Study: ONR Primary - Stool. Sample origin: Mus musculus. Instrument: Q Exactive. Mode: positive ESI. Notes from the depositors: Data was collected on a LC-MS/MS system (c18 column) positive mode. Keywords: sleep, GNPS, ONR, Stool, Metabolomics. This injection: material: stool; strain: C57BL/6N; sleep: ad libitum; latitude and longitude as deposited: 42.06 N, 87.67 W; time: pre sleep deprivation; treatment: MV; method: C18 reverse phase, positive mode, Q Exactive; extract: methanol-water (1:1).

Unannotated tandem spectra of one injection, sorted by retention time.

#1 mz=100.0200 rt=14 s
m/z 58.9982 (I 75);
m/z 59.9989 (I 4);
m/z 77.0085 (I 60);
m/z 78.0092 (I 3);
m/z 82.0138 (I 100);
m/z 83.0143 (I 4);
m/z 95.0188 (I 11)

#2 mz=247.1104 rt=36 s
m/z 56.0499 (I 25);
m/z 70.0655 (I 29);
m/z 72.0809 (I 13);
m/z 84.0808 (I 20);
m/z 85.0284 (I 6);
m/z 86.0966 (I 29);
m/z 102.0550 (I 7);
m/z 104.0527 (I 71);
m/z 116.0706 (I 100);
m/z 141.1017 (I 13);
m/z 158.0599 (I 8);
m/z 166.0863 (I 16);
m/z 201.1020 (I 16);
m/z 247.1086 (I 51)

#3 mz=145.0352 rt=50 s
m/z 62.9295 (I 5);
m/z 84.9598 (I 39);
m/z 86.0963 (I 4);
m/z 97.0074 (I 9);
m/z 98.0963 (I 4);
m/z 102.9700 (I 6);
m/z 118.0650 (I 5);
m/z 121.9660 (I 16);
m/z 122.0191 (I 100)

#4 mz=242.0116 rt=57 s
m/z 70.0652 (I 4);
m/z 84.0808 (I 4);
m/z 86.0966 (I 3);
m/z 87.0263 (I 6);
m/z 101.0593 (I 3);
m/z 133.0315 (I 43);
m/z 162.0549 (I 100);
m/z 163.0590 (I 3);
m/z 223.1077 (I 4);
m/z 242.0106 (I 3)

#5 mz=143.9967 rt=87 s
m/z 84.9597 (I 100);
m/z 97.0077 (I 14);
m/z 98.0965 (I 5);
m/z 102.9702 (I 19);
m/z 120.0235 (I 35);
m/z 120.9808 (I 4);
m/z 121.9660 (I 9);
m/z 122.0192 (I 59)

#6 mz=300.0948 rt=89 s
m/z 70.0654 (I 5);
m/z 74.1075 (I 5);
m/z 75.9716 (I 6);
m/z 84.0808 (I 8);
m/z 86.0968 (I 6);
m/z 253.1733 (I 12);
m/z 300.0947 (I 100)

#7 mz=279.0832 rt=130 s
m/z 62.9134 (I 6);
m/z 67.0796 (I 6);
m/z 70.0654 (I 6);
m/z 84.0809 (I 14);
m/z 114.8722 (I 7);
m/z 167.8740 (I 7);
m/z 279.0826 (I 100)

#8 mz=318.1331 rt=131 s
m/z 84.0808 (I 26);
m/z 86.0237 (I 6);
m/z 86.0962 (I 4);
m/z 107.0487 (I 4);
m/z 129.1017 (I 4);
m/z 132.0287 (I 25);
m/z 152.0707 (I 12);
m/z 272.1257 (I 7);
m/z 272.1512 (I 6);
m/z 277.1288 (I 12);
m/z 300.1219 (I 100);
m/z 301.1261 (I 12);
m/z 302.1246 (I 5);
m/z 318.1312 (I 55)

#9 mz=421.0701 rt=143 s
m/z 70.0655 (I 3);
m/z 72.0810 (I 3);
m/z 84.0808 (I 9);
m/z 204.0332 (I 3);
m/z 220.0276 (I 9);
m/z 222.0435 (I 19);
m/z 230.0128 (I 8);
m/z 240.0540 (I 4);
m/z 248.0225 (I 100);
m/z 249.0265 (I 7);
m/z 266.0328 (I 74);
m/z 267.0375 (I 3);
m/z 375.2018 (I 7);
m/z 421.0706 (I 33)

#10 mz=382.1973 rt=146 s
m/z 70.0652 (I 4);
m/z 84.0805 (I 8);
m/z 86.0961 (I 5);
m/z 95.0599 (I 3);
m/z 110.0708 (I 16);
m/z 116.0702 (I 3);
m/z 136.0755 (I 2);
m/z 156.0764 (I 4);
m/z 300.1674 (I 11);
m/z 303.1669 (I 2);
m/z 318.1811 (I 17);
m/z 336.1910 (I 98);
m/z 337.1943 (I 3);
m/z 382.1944 (I 100)

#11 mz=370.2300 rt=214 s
m/z 70.0653 (I 1);
m/z 81.0697 (I 1);
m/z 84.0807 (I 4);
m/z 93.0693 (I 2);
m/z 95.0852 (I 1);
m/z 119.0852 (I 2);
m/z 173.1327 (I 1);
m/z 183.1161 (I 1);
m/z 271.2049 (I 1);
m/z 351.2164 (I 1);
m/z 352.2486 (I 2);
m/z 353.0963 (I 1);
m/z 353.2490 (I 2);
m/z 370.2277 (I 100)

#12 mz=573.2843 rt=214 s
m/z 70.0655 (I 2);
m/z 84.0807 (I 20);
m/z 132.0840 (I 100);
m/z 260.1416 (I 3);
m/z 288.1365 (I 23);
m/z 387.2054 (I 21)

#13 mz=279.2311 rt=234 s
m/z 67.0546 (I 59);
m/z 69.0703 (I 27);
m/z 79.0544 (I 26);
m/z 81.0700 (I 92);
m/z 93.0699 (I 34);
m/z 95.0854 (I 100);
m/z 97.1012 (I 21);
m/z 107.0853 (I 30);
m/z 109.1014 (I 50);
m/z 121.1012 (I 31);
m/z 123.1168 (I 26);
m/z 135.1169 (I 34);
m/z 261.2214 (I 23);
m/z 279.2349 (I 53)

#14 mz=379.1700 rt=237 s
m/z 70.0656 (I 5);
m/z 84.0811 (I 5);
m/z 93.0699 (I 4);
m/z 95.0855 (I 6);
m/z 119.0859 (I 3);
m/z 173.1332 (I 3);
m/z 177.9071 (I 3);
m/z 187.1470 (I 3);
m/z 248.7857 (I 3);
m/z 272.7997 (I 3);
m/z 294.7725 (I 4);
m/z 360.1793 (I 4);
m/z 361.1634 (I 4);
m/z 379.1711 (I 100)

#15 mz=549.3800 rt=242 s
m/z 84.0807 (I 10);
m/z 196.0922 (I 7);
m/z 236.1483 (I 15);
m/z 515.4583 (I 7);
m/z 549.3804 (I 100)

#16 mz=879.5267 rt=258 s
m/z 133.1009 (I 3);
m/z 145.1016 (I 3);
m/z 159.1168 (I 4);
m/z 177.0541 (I 4);
m/z 213.1639 (I 6);
m/z 227.1793 (I 3);
m/z 241.1951 (I 3);
m/z 261.1855 (I 3);
m/z 319.2419 (I 3);
m/z 337.2519 (I 4);
m/z 355.2630 (I 100);
m/z 356.2659 (I 10);
m/z 373.2734 (I 50);
m/z 374.2764 (I 6)

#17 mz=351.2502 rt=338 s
m/z 67.0545 (I 3);
m/z 81.0698 (I 5);
m/z 95.0859 (I 3);
m/z 105.0694 (I 3);
m/z 119.1018 (I 3);
m/z 121.1011 (I 3);
m/z 133.1007 (I 5);
m/z 187.1473 (I 3);
m/z 194.9975 (I 3);
m/z 304.1960 (I 3);
m/z 310.9510 (I 3);
m/z 351.2500 (I 100)

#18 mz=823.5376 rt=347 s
m/z 395.2250 (I 11);
m/z 413.2359 (I 42);
m/z 414.2409 (I 2);
m/z 430.2379 (I 2);
m/z 431.1872 (I 3);
m/z 431.2456 (I 71);
m/z 432.2490 (I 8);
m/z 449.2570 (I 100);
m/z 450.2579 (I 11);
m/z 467.2675 (I 15)

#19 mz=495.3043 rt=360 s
m/z 60.0585 (I 38);
m/z 74.9846 (I 36);
m/z 86.9277 (I 39);
m/z 95.0859 (I 56);
m/z 104.1067 (I 100);
m/z 162.9765 (I 51);
m/z 163.1895 (I 43);
m/z 184.0735 (I 90);
m/z 267.1926 (I 45);
m/z 435.3138 (I 55);
m/z 452.8059 (I 52)

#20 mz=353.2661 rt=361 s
m/z 81.0699 (I 2);
m/z 84.1185 (I 1);
m/z 93.0700 (I 2);
m/z 95.0851 (I 1);
m/z 97.1011 (I 1);
m/z 109.1004 (I 2);
m/z 163.1472 (I 2);
m/z 218.9941 (I 1);
m/z 353.2655 (I 100)

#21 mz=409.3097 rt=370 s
m/z 95.0853 (I 54);
m/z 107.0854 (I 41);
m/z 119.0854 (I 41);
m/z 121.1010 (I 78);
m/z 133.1011 (I 41);
m/z 135.1167 (I 38);
m/z 147.1164 (I 45);
m/z 149.1322 (I 57);
m/z 173.1321 (I 43);
m/z 175.1479 (I 62);
m/z 177.1637 (I 48);
m/z 189.1636 (I 49);
m/z 391.2979 (I 38);
m/z 409.3065 (I 100)

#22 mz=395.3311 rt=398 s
m/z 69.0701 (I 6);
m/z 95.0854 (I 9);
m/z 107.0856 (I 8);
m/z 109.1014 (I 7);
m/z 121.1013 (I 8);
m/z 123.0436 (I 6);
m/z 133.1016 (I 8);
m/z 135.1169 (I 5);
m/z 147.1162 (I 6);
m/z 149.1335 (I 6);
m/z 155.0105 (I 8);
m/z 161.1321 (I 6);
m/z 175.1489 (I 8);
m/z 395.3333 (I 100)

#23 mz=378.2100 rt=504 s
m/z 56.0673 (I 5);
m/z 65.0019 (I 5);
m/z 211.7794 (I 8);
m/z 267.0027 (I 7);
m/z 333.1520 (I 9);
m/z 335.1668 (I 53);
m/z 337.1811 (I 100);
m/z 355.1920 (I 94)

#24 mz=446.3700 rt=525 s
m/z 58.0448 (I 5);
m/z 109.9563 (I 6);
m/z 114.8962 (I 7);
m/z 164.0833 (I 33);
m/z 165.0907 (I 97);
m/z 176.8409 (I 6);
m/z 205.1218 (I 15);
m/z 335.2648 (I 7);
m/z 428.3647 (I 100)

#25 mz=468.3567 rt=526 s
m/z 186.0653 (I 11);
m/z 298.8938 (I 2);
m/z 305.2813 (I 10);
m/z 398.1258 (I 2);
m/z 468.3567 (I 100)

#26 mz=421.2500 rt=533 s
m/z 194.2419 (I 3);
m/z 269.0516 (I 3);
m/z 323.3974 (I 3);
m/z 335.1659 (I 13);
m/z 337.1810 (I 25);
m/z 338.1897 (I 4);
m/z 339.1989 (I 27);
m/z 355.1921 (I 7);
m/z 357.2079 (I 100);
m/z 358.2105 (I 6);
m/z 375.2191 (I 29);
m/z 386.0853 (I 3)

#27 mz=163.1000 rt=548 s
m/z 55.9348 (I 3);
m/z 71.9295 (I 5);
m/z 72.9373 (I 34);
m/z 90.9476 (I 16);
m/z 113.9635 (I 100);
m/z 115.9426 (I 2);
m/z 122.0710 (I 3);
m/z 131.9740 (I 41);
m/z 133.9534 (I 2);
m/z 154.9899 (I 3);
m/z 163.0976 (I 35)

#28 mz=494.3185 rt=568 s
m/z 57.0703 (I 31);
m/z 253.0419 (I 60);
m/z 309.1044 (I 58);
m/z 310.1084 (I 5);
m/z 332.8479 (I 6);
m/z 365.1678 (I 100);
m/z 421.2286 (I 24)

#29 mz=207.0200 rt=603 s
m/z 115.9640 (I 100);
m/z 116.9721 (I 4);
m/z 133.9745 (I 28);
m/z 165.9915 (I 6);
m/z 184.0010 (I 11)

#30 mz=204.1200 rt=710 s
m/z 72.9373 (I 7);
m/z 90.9475 (I 2);
m/z 112.9665 (I 11);
m/z 113.9635 (I 100);
m/z 122.0712 (I 5);
m/z 130.9771 (I 4);
m/z 131.9741 (I 37);
m/z 154.9900 (I 9);
m/z 163.0975 (I 3);
m/z 187.0976 (I 2)

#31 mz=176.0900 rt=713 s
m/z 92.9035 (I 2);
m/z 94.8996 (I 20);
m/z 116.9719 (I 6);
m/z 118.9672 (I 7);
m/z 120.9648 (I 6);
m/z 133.9294 (I 3);
m/z 134.0712 (I 5);
m/z 135.9261 (I 48);
m/z 151.9408 (I 9);
m/z 152.9387 (I 3);
m/z 153.9368 (I 100);
m/z 153.9799 (I 2);
m/z 171.9476 (I 7)

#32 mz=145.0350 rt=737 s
m/z 62.9293 (I 6);
m/z 78.9970 (I 3);
m/z 84.9597 (I 23);
m/z 97.0075 (I 8);
m/z 102.9702 (I 3);
m/z 103.9553 (I 2);
m/z 104.0083 (I 3);
m/z 121.9660 (I 26);
m/z 122.0190 (I 100)
